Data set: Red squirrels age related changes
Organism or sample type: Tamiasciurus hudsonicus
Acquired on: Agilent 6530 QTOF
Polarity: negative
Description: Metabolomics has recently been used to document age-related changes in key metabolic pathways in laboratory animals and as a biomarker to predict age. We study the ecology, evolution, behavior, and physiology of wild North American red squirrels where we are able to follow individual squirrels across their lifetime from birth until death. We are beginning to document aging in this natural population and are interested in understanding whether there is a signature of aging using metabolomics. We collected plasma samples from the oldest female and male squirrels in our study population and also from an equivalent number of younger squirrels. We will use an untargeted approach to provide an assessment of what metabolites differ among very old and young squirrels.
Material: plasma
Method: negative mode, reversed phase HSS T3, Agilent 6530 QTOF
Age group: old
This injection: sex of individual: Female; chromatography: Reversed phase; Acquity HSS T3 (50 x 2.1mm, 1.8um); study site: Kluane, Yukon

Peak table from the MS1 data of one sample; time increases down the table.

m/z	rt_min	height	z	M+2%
782.444	22.38	2.4e3	1	59
748.419	22.38	2.3e3	-	-
788.437	22.38	2.2e3	-	-
696.395	22.38	1.9e3	-	-
750.425	22.38	1.9e3	-	-
371.315	22.38	1.8e3	-	-
711.402	22.38	1.7e3	-	-
760.428	22.38	1.7e3	1	-
173.926	22.38	1.7e3	-	-
762.423	22.39	1.0e4	1	-
620.359	22.39	4.7e3	-	-
764.438	22.39	4.5e3	1	40
712.405	22.39	3.8e3	-	-
323.260	22.39	3.8e3	1	-
826.478	22.39	3.0e3	-	-
305.180	22.39	2.8e3	-	-
716.407	22.39	2.8e3	-	-
407.281	22.39	2.4e3	-	-
487.335	22.39	2.4e3	-	-
375.253	22.39	2.2e3	-	-
393.281	22.39	2.0e3	-	-
725.462	22.39	1.7e3	-	-
810.451	22.39	1.7e3	1	97
439.324	22.39	1.7e3	-	-
774.428	22.39	1.7e3	-	-
550.353	22.40	6.8e3	-	-
690.400	22.40	6.4e3	-	-
706.395	22.40	6.1e3	-	-
805.560	22.40	4.1e3	-	-
526.296	22.40	3.1e3	-	-
307.189	22.40	2.7e3	-	-
544.326	22.40	2.7e3	-	-
241.217	22.40	2.1e3	-	-
770.444	22.40	1.8e3	1	64
505.353	22.41	4.5e3	-	-
636.373	22.41	3.0e3	-	-
465.322	22.42	3.0e3	-	-
652.387	22.42	2.5e3	-	-
489.357	22.42	5.7e3	1	32
506.328	22.43	1.0e4	1	-
